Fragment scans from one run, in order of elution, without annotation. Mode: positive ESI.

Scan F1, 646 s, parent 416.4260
101.9261 12, 103.0752 14, 158.0972 11, 259.1058 11, 271.1681 8, 281.1634 10,
294.8755 10, 297.1497 9, 319.1784 8, 333.1785 9, 359.1622 11, 400.3863 11,
414.3636 9, 416.4256 100

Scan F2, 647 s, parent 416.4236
113.0632 7, 145.1518 7, 173.1318 6, 201.1670 6, 243.1276 6, 354.2957 5,
362.2531 9, 369.2516 7, 371.2328 7, 373.2693 8, 373.3000 7, 396.4257 8,
413.7558 7, 416.4261 100

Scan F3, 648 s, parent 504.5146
103.0387 11, 149.1302 9, 178.0892 10, 242.2452 11, 286.3172 13, 308.3372 14,
321.2124 14, 415.3669 12, 417.4152 10, 501.1727 10, 501.3240 10, 502.3927 11,
502.5264 21, 504.5106 100

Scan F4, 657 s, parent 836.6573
184.0730 15, 221.0015 8, 249.1272 8, 272.2680 8, 301.3057 10, 332.2672 9,
466.5340 8, 499.2158 9, 510.5578 34, 511.5584 9, 539.5980 12, 652.6131 8,
666.1955 8, 836.6567 100

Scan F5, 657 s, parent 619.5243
162.0222 13, 264.2653 25, 308.3123 13, 311.2966 13, 336.2877 17, 447.5071 15,
510.5529 14, 564.4339 13, 571.5113 14, 616.5533 16, 616.5822 14, 617.4802 25,
617.5865 15, 619.5231 100

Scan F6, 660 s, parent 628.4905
119.0958 6, 150.1298 6, 221.1115 5, 268.1356 6, 286.2490 5, 405.8017 6,
511.5640 8, 527.2424 6, 531.5461 5, 559.8265 7, 560.4381 6, 560.5012 100,
561.5068 42, 575.5260 6

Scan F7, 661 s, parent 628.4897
118.0848 8, 153.1624 7, 177.1163 7, 268.3046 8, 297.2281 7, 314.2749 9,
338.8658 7, 361.3008 7, 474.9371 9, 560.4997 100, 561.5010 54, 562.5037 13,
565.6163 7, 571.4650 8

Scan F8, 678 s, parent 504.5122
107.9709 8, 124.0816 10, 136.0942 7, 163.0028 9, 177.1352 7, 216.9248 7,
240.2694 11, 277.1438 7, 286.3039 7, 323.3314 7, 377.2619 7, 459.4478 8,
460.3600 7, 504.5113 100

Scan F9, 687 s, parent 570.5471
124.0876 15, 191.0990 15, 254.2786 18, 268.2980 19, 283.2632 14, 284.3001 21,
297.2760 15, 300.2928 18, 311.2973 100, 312.2992 38, 312.3271 23, 333.3195 14,
568.5696 14, 570.5482 25

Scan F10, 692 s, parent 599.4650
125.0740 19, 133.0853 19, 252.2659 19, 265.2758 17, 272.2953 17, 287.1512 17,
302.2426 17, 311.2989 28, 424.4386 18, 493.5509 19, 571.5895 17, 597.5754 23,
597.6193 18, 599.4666 100

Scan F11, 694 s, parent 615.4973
132.0991 13, 151.0961 17, 165.0887 15, 167.1819 13, 180.1195 13, 186.0526 13,
209.1163 12, 223.0611 14, 311.2901 15, 377.9321 13, 480.5561 15, 574.5214 13,
612.6511 15, 615.4995 100

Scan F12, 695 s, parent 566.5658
196.8439 18, 245.0664 17, 252.2631 18, 264.2686 32, 270.3130 27, 282.2801 18,
296.2941 26, 311.2907 100, 312.3284 22, 321.2383 18, 328.3203 22, 564.5195 94,
564.6135 72, 566.5638 58

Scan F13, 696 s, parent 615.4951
124.1017 16, 165.0907 15, 239.2412 15, 247.1330 15, 279.2296 15, 291.2271 15,
313.2792 23, 314.2782 17, 336.2871 14, 463.4195 19, 501.4618 14, 613.5576 15,
613.6006 16, 615.4965 100

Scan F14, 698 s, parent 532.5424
103.0527 13, 111.0935 13, 124.0839 11, 264.2654 16, 270.3168 15, 291.2437 11,
329.0756 12, 374.3105 11, 516.5175 12, 517.5114 12, 529.1505 13, 529.5553 17,
530.5488 24, 532.5430 100

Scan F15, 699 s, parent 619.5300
155.0976 18, 183.0632 17, 264.2708 18, 265.2711 25, 266.3001 19, 309.2953 15,
338.3034 24, 504.5218 16, 561.5031 21, 616.5201 21, 617.4525 17, 617.5266 20,
617.5884 33, 619.5332 100

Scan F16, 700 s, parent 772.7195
124.0866 16, 154.0991 9, 164.0076 9, 175.0315 10, 175.0522 8, 184.0763 16,
253.1415 8, 375.3435 8, 494.5654 100, 495.5696 38, 496.5747 10, 574.5616 8,
769.6722 14, 770.7123 10

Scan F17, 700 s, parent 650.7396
131.0877 10, 236.2885 8, 252.3069 19, 264.3085 100, 265.3114 39, 282.3206 36,
283.3257 9, 292.3396 7, 310.3556 14, 522.6413 7, 633.7238 8, 647.5372 7,
648.6593 9, 648.7186 8

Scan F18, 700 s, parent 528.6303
100.8682 11, 109.1165 10, 121.0086 10, 132.1231 11, 245.3079 12, 273.3390 18,
291.2845 13, 305.1698 9, 524.6720 13, 525.4418 9, 525.6622 49, 526.6027 22,
526.6589 15, 528.6272 100

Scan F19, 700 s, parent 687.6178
124.1093 27, 166.1193 15, 211.1902 18, 237.2214 14, 245.0371 17, 520.5774 14,
616.5786 15, 619.6193 100, 620.6255 28, 621.6340 20, 684.7230 24, 685.5447 27,
685.6754 22, 685.7319 23

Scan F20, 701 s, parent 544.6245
144.0979 13, 149.1502 13, 175.1306 12, 212.2055 17, 274.1297 13, 277.1959 22,
283.3058 22, 500.5139 13, 519.6254 12, 541.6325 82, 541.6929 15, 542.6421 100,
542.7012 13, 544.6315 35

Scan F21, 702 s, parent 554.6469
99.9061 13, 110.0899 15, 133.1072 15, 256.3220 17, 261.9031 17, 264.3101 26,
282.3208 20, 285.3299 24, 294.0931 14, 299.2186 15, 551.8428 15, 552.6202 16,
552.6935 100, 554.6490 82

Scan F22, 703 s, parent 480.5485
179.1063 4, 217.0859 3, 226.2150 3, 228.2780 4, 254.2805 5, 409.2232 3,
437.1687 4, 447.4147 4, 453.9724 3, 459.2052 3, 464.5205 4, 478.4701 4,
478.7385 4, 480.5490 100

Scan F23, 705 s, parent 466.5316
226.2496 10, 228.1111 10, 240.2655 22, 242.2805 19, 254.2879 11, 270.2804 18,
270.3098 11, 282.3165 11, 308.0502 11, 315.1731 11, 447.8683 11, 459.8777 11,
464.5210 12, 466.5334 100

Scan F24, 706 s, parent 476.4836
107.0493 24, 133.1082 12, 151.1275 16, 163.1149 12, 229.0767 12, 256.2720 17,
263.1721 12, 269.0443 12, 277.1446 14, 299.1573 11, 449.0107 16, 474.3570 14,
474.4999 18, 476.4793 100

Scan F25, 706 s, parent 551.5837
149.0592 21, 254.2817 16, 256.2735 15, 264.2675 21, 268.3020 30, 270.3147 27,
282.2823 16, 282.3156 15, 296.3344 30, 492.5461 100, 493.5491 29, 494.5681 41,
510.5565 33, 534.5621 29

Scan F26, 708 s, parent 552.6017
264.2675 22, 268.3001 35, 270.3159 24, 286.3125 20, 296.3314 46, 464.5221 19,
492.5505 82, 494.5616 100, 495.5709 27, 510.5685 21, 511.5662 19, 534.5581 21,
550.6382 61, 552.6044 74

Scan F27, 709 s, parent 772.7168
123.1205 6, 184.0684 17, 240.2508 6, 264.2691 9, 353.3201 5, 494.5649 100,
495.5659 31, 496.5598 6, 574.5535 12, 574.6481 8, 575.5496 13, 592.5739 10,
629.5344 7, 770.6436 7

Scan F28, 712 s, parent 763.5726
132.1035 11, 184.0753 100, 185.0704 10, 258.2809 10, 418.3727 10, 494.5641 67,
495.5664 43, 496.5626 21, 497.5712 10, 511.5687 11, 760.5599 14, 760.6371 10,
760.7009 10, 763.5663 53

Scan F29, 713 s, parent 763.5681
120.9642 13, 124.9980 18, 184.0734 78, 185.0736 16, 195.1291 11, 292.9087 14,
491.8758 13, 494.5647 100, 495.5686 24, 496.5558 15, 496.5889 17, 510.5697 13,
511.5571 20, 763.5738 51

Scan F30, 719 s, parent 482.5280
105.0702 14, 147.0039 14, 226.2612 13, 242.2863 12, 254.2805 25, 258.2902 11,
265.2424 12, 268.2877 11, 269.2496 12, 286.3134 14, 464.5250 21, 480.5065 36,
480.5487 100, 482.5330 67

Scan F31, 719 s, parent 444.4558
124.1170 9, 175.1066 10, 179.1036 8, 202.2197 9, 221.0074 10, 226.2538 10,
233.0888 12, 273.1411 8, 327.2283 9, 329.2017 10, 353.2596 12, 442.3470 9,
442.3995 31, 444.4542 100

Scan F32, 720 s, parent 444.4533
107.0578 10, 143.0375 11, 165.1209 9, 207.1306 15, 227.2503 9, 235.1598 10,
277.2214 9, 286.2209 10, 303.3103 9, 307.1891 10, 344.1728 12, 387.2453 18,
442.4017 57, 444.4525 100

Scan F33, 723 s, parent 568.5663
264.2662 100, 265.2689 28, 268.2949 13, 280.3171 11, 282.2814 22, 282.3187 14,
284.2910 21, 285.3104 11, 300.2881 15, 311.2994 42, 312.3039 11, 328.3186 11,
347.2600 12, 565.6060 14

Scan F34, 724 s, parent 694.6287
144.0813 14, 185.1614 12, 241.1980 14, 291.2650 14, 310.2920 15, 337.0611 14,
351.4028 12, 383.1274 12, 425.8074 13, 494.5666 22, 495.5706 18, 551.5285 16,
588.5411 13, 694.6249 100

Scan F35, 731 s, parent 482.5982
121.0819 14, 175.0586 15, 182.2289 14, 185.1846 15, 212.1950 15, 226.2856 35,
230.2846 17, 254.3191 100, 258.3152 55, 268.3328 25, 276.3338 14, 286.3546 22,
290.2685 14, 479.4381 15

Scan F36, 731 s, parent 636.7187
237.1552 6, 250.2921 7, 251.2918 7, 252.3033 15, 264.1679 6, 264.3046 100,
265.3104 19, 268.3373 12, 282.3223 21, 283.3223 6, 314.3899 7, 510.6239 7,
618.7209 8, 634.6205 7

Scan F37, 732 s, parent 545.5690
181.1122 7, 213.2017 7, 252.3106 7, 264.3047 26, 275.2024 7, 282.2715 8,
282.3196 12, 285.1846 7, 289.3050 7, 292.3595 7, 542.6400 8, 543.6061 10,
543.6443 11, 545.5684 100

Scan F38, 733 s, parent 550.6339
98.0763 11, 126.1523 11, 254.3171 10, 264.3076 100, 265.3120 16, 266.3322 16,
282.3221 13, 284.3385 11, 297.2619 12, 532.6232 32, 533.6251 23, 534.6339 13,
547.5754 12, 550.6375 14

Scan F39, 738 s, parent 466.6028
95.1003 79, 139.1057 97, 193.0359 66, 193.1906 66, 228.2712 75, 242.2838 77,
264.8967 65, 285.3531 65, 291.2022 80, 312.3858 100, 357.2057 72, 369.2456 68,
384.2390 69, 402.2971 65

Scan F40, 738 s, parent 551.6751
109.1192 44, 179.1723 47, 228.2622 41, 266.3222 45, 304.1732 44, 310.3583 41,
442.8770 42, 481.4070 44, 494.6532 72, 532.6275 44, 533.0885 49, 533.6302 100,
533.6745 41, 551.6772 63

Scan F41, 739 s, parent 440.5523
95.0597 30, 102.1109 30, 115.1028 30, 145.1201 36, 176.0939 35, 202.2459 45,
216.2682 39, 218.9468 29, 226.2875 100, 246.3015 28, 249.1455 28, 258.3122 30,
325.2597 27, 331.1334 27

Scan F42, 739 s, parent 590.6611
64.0049 13, 105.0627 15, 178.9970 14, 238.2751 15, 292.2245 12, 307.3605 41,
308.3461 100, 309.3424 25, 310.3438 16, 325.3738 24, 326.3749 12, 588.4703 13,
588.6262 41, 590.6638 33

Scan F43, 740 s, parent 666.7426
115.1156 15, 163.1206 15, 233.1478 13, 252.3071 28, 262.1830 16, 264.3107 100,
265.3137 32, 282.3257 19, 329.2334 14, 366.4285 14, 405.4817 14, 495.6697 13,
630.7109 16, 663.7658 25

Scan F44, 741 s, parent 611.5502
128.1085 14, 133.0830 10, 217.1128 11, 230.1400 14, 264.2740 11, 285.2879 9,
299.0577 13, 323.3288 10, 355.0712 9, 415.0312 9, 451.2671 11, 545.4985 11,
549.3782 12, 611.5450 100

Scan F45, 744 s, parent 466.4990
171.1374 7, 187.0925 6, 240.2701 7, 245.2501 8, 256.2664 12, 261.2640 7,
270.2822 7, 397.2311 7, 405.2621 7, 464.2947 7, 464.3546 7, 464.4489 8,
464.5220 11, 466.5027 100

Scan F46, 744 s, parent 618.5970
121.0630 12, 136.0533 11, 201.1086 17, 211.0380 16, 213.0119 12, 248.1694 14,
265.1791 12, 287.3167 12, 292.2287 11, 510.5854 13, 520.6371 12, 598.5909 13,
599.5737 13, 618.6007 100

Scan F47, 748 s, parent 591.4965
110.9327 14, 263.2500 12, 264.2766 10, 271.1094 11, 303.1905 10, 308.2939 50,
309.3030 18, 325.3228 20, 326.3028 10, 404.8338 15, 507.2936 11, 588.5356 13,
589.5316 38, 591.4968 100

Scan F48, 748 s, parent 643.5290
141.1734 11, 152.1289 13, 166.0785 10, 249.1848 11, 323.3115 10, 363.2880 10,
375.2626 9, 404.9898 10, 510.5568 15, 511.5855 9, 514.6986 10, 587.5391 12,
641.3362 11, 643.5252 100

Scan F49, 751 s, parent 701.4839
124.9984 11, 173.1560 10, 184.0727 100, 184.1018 12, 265.7264 11, 349.2344 11,
364.2473 11, 383.1475 11, 444.5204 10, 585.5079 15, 591.4839 13, 698.6087 13,
699.6115 11, 699.6525 10

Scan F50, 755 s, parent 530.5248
133.0847 12, 169.0494 10, 191.1093 11, 264.1974 12, 265.1158 13, 284.2467 13,
291.2296 13, 319.2620 12, 386.9439 11, 471.4027 14, 492.5445 14, 528.5473 51,
528.6512 14, 530.5244 100

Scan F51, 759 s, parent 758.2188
149.0417 23, 184.0716 55, 221.0882 27, 225.0400 37, 239.0903 24, 281.0520 37,
296.1039 24, 299.0596 100, 300.0588 26, 301.0587 20, 355.0671 37, 429.0876 24,
430.0902 19, 503.1026 18

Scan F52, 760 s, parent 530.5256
124.0869 9, 125.0888 5, 145.0220 5, 168.8945 6, 234.1824 5, 250.1539 5,
272.0218 4, 401.6623 5, 470.5101 5, 527.4332 5, 528.1444 5, 528.5446 39,
528.6379 7, 530.5255 100

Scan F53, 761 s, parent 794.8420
216.9188 12, 250.1414 13, 286.0091 12, 286.1822 34, 286.3195 13, 288.1974 19,
482.5294 22, 508.5445 100, 508.6035 25, 509.5466 62, 510.5515 17, 525.4208 12,
739.7528 14, 791.7054 12

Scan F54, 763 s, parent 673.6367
48.0177 9, 124.0862 19, 125.0737 9, 161.1207 9, 163.1178 8, 164.1158 13,
165.1012 8, 166.0991 100, 167.0977 19, 199.1370 9, 425.4176 8, 452.2854 10,
509.5518 14, 671.6155 12

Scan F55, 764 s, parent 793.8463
184.0759 9, 265.1448 8, 285.1354 17, 286.1816 25, 288.1946 11, 328.8549 9,
483.5213 16, 508.5425 100, 509.5475 40, 510.5565 17, 542.4739 9, 643.4581 10,
676.6912 10, 748.6558 8

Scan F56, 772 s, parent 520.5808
149.1137 30, 155.0332 36, 238.2070 28, 254.2115 30, 264.2786 45, 268.3150 36,
272.1577 27, 282.3192 52, 286.2998 33, 296.3277 49, 482.5328 73, 483.5323 32,
518.5464 62, 520.5812 100

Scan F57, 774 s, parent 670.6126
162.0686 7, 162.1009 12, 165.1104 7, 166.0987 16, 167.0970 6, 187.0382 6,
207.0977 6, 272.1449 6, 279.2342 7, 283.3112 6, 611.5629 9, 668.6000 7,
668.6354 8, 670.6148 100

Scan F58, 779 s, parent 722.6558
85.9758 12, 152.1088 13, 161.0876 16, 184.0727 20, 249.1746 11, 391.2778 16,
482.5283 34, 483.5254 19, 578.5262 15, 603.5447 12, 605.5498 16, 627.5306 29,
667.5413 12, 722.6569 100

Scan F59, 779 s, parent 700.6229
105.0662 12, 124.0874 12, 125.0046 11, 126.1071 11, 184.0733 100, 185.0690 12,
239.0998 11, 270.3138 12, 339.2867 13, 357.0661 11, 482.5354 12, 540.3066 11,
663.3622 11, 700.6218 36

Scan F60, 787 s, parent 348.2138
136.1036 8, 148.0870 34, 149.0727 11, 149.0918 8, 165.1139 13, 189.1171 8,
191.0999 8, 206.1399 11, 207.1248 10, 230.1388 100, 231.1442 15, 248.1566 12,
249.1503 13, 332.2600 7

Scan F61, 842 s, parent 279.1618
115.0107 15, 117.0706 13, 121.0297 13, 121.9598 15, 149.0246 100, 150.0277 20,
190.9522 16, 191.0236 15, 192.0993 18, 196.9704 14, 205.1070 15, 208.9593 13,
214.9495 15, 229.9186 17

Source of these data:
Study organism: Pseudomonas aeruginosa group
Mass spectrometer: maXis
Health: cystic fibrosis
Setting: pH 85
Material: sputum culture in artificial CF medium
Dataset: WinCF pH Experiments
Keywords: cystic fibrosis
Repository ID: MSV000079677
